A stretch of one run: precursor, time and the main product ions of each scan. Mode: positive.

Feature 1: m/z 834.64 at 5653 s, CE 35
|MZ|norm. int.|
|:---|:---|
|339.38|6|
|419.41|20|
|437.42|2|
|496.38|100|
|816.66|3|

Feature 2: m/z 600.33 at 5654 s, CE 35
|MZ|norm. int.|
|:---|:---|
|182.05|10|
|184.92|6|
|202.82|3|
|244.12|8|
|262.10|100|
|504.39|4|
|582.35|31|

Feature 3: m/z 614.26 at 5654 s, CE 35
|MZ|norm. int.|
|:---|:---|
|179.14|7|
|263.24|9|
|276.04|6|
|283.09|9|
|337.31|8|
|362.30|8|
|365.05|8|
|368.65|6|
|369.34|7|
|415.37|14|
|433.31|9|
|441.74|12|
|445.69|7|
|473.82|6|
|483.54|6|
|514.33|6|
|515.06|5|
|519.08|9|
|525.16|14|
|534.47|6|
|547.52|8|
|555.14|6|
|557.13|6|
|558.45|7|
|560.79|13|
|567.71|12|
|570.39|8|
|572.27|100|
|573.24|32|
|578.24|32|
|579.18|15|
|583.34|14|
|586.35|12|
|595.36|21|
|596.25|56|
|597.24|33|

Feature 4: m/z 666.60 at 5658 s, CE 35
|MZ|norm. int.|
|:---|:---|
|206.19|11|
|236.72|10|
|311.41|16|
|350.25|9|
|355.09|10|
|360.21|12|
|386.76|10|
|394.26|23|
|399.29|15|
|415.60|12|
|460.21|14|
|465.13|27|
|475.27|16|
|481.33|15|
|508.45|10|
|534.56|38|
|544.92|18|
|564.26|10|
|566.49|12|
|570.41|21|
|577.46|18|
|592.39|30|
|593.28|11|
|596.97|17|
|608.43|11|
|611.71|18|
|613.06|10|
|614.48|26|
|617.28|13|
|630.68|29|
|631.51|34|
|635.09|28|
|638.04|12|
|648.36|100|
|649.53|45|
|657.12|16|

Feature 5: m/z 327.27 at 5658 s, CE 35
|MZ|norm. int.|
|:---|:---|
|97.01|2|
|110.94|2|
|128.94|4|
|130.00|3|
|142.91|3|
|143.90|3|
|144.96|2|
|155.98|2|
|214.15|6|
|227.16|4|
|228.08|4|
|249.33|3|
|250.24|6|
|282.24|9|
|292.29|5|
|309.63|17|
|310.25|100|

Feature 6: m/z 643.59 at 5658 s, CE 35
|MZ|norm. int.|
|:---|:---|
|197.12|21|
|226.12|14|
|254.24|16|
|267.05|22|
|273.07|14|
|281.12|19|
|335.39|65|
|336.52|18|
|355.20|16|
|372.01|14|
|403.22|18|
|444.42|79|
|451.30|27|
|452.51|18|
|453.35|28|
|457.38|23|
|462.20|17|
|473.88|15|
|481.38|27|
|485.68|25|
|490.01|16|
|492.78|14|
|495.55|16|
|511.27|33|
|523.61|14|
|527.25|17|
|557.77|21|
|569.36|14|
|581.40|16|
|583.42|18|
|585.67|18|
|599.86|32|
|607.17|23|
|608.22|35|
|609.21|16|
|625.53|100|

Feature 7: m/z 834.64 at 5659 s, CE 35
|MZ|norm. int.|
|:---|:---|
|339.34|9|
|419.34|16|
|420.39|5|
|496.39|100|
|497.39|26|

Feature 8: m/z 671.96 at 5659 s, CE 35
|MZ|norm. int.|
|:---|:---|
|196.81|5|
|231.01|13|
|241.19|7|
|265.12|11|
|269.15|7|
|287.08|8|
|301.64|8|
|306.80|6|
|323.29|7|
|339.16|6|
|351.42|6|
|388.98|5|
|399.39|7|
|417.44|12|
|419.34|13|
|420.16|5|
|463.35|14|
|488.07|5|
|498.19|8|
|522.66|13|
|531.20|5|
|541.21|28|
|570.53|6|
|573.35|5|
|576.52|5|
|578.90|7|
|581.37|10|
|585.75|5|
|599.67|7|
|617.81|6|
|625.69|18|
|627.54|7|
|635.67|18|
|639.25|6|
|653.34|100|
|654.33|45|

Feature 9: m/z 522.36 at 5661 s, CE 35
|MZ|norm. int.|
|:---|:---|
|184.05|30|
|504.44|100|

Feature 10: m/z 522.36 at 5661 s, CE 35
|MZ|norm. int.|
|:---|:---|
|183.98|23|
|184.99|8|
|186.09|6|
|339.47|2|
|504.63|6|
|505.65|29|
|506.42|100|

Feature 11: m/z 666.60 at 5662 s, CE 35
|MZ|norm. int.|
|:---|:---|
|191.42|13|
|209.72|23|
|238.20|31|
|265.32|23|
|269.21|20|
|289.32|18|
|327.81|33|
|336.41|16|
|354.52|22|
|374.45|17|
|404.27|20|
|414.34|15|
|428.49|19|
|434.75|18|
|435.53|24|
|485.29|25|
|536.66|14|
|549.81|15|
|553.51|32|
|570.60|16|
|577.22|25|
|578.70|27|
|589.89|20|
|594.30|47|
|595.77|16|
|606.63|32|
|607.53|26|
|610.48|43|
|625.63|19|
|629.39|19|
|636.72|13|
|637.46|18|
|638.24|15|
|648.30|100|
|649.32|87|
|657.34|63|

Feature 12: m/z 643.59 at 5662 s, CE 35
|MZ|norm. int.|
|:---|:---|
|207.27|19|
|213.10|16|
|253.29|17|
|271.21|16|
|297.37|13|
|308.49|10|
|329.21|12|
|335.34|100|
|336.41|13|
|337.31|15|
|348.41|15|
|357.72|13|
|371.29|10|
|419.30|24|
|420.67|22|
|421.56|33|
|423.28|13|
|439.46|31|
|440.99|20|
|451.40|14|
|467.40|13|
|471.58|18|
|483.40|12|
|507.56|26|
|513.51|27|
|525.41|14|
|570.23|21|
|571.45|29|
|585.53|16|
|595.93|10|
|598.58|12|
|607.55|32|
|625.47|64|
|626.49|35|
|628.36|15|
|643.30|61|

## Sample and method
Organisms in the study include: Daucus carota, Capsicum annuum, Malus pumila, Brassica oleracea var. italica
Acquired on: LTQ-FT (Thermo Fisher Scientific)
This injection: isolate: KDRI2022_SE62_KP010; organism: Citrus unshiu; tissue: peeled fruit
Dataset: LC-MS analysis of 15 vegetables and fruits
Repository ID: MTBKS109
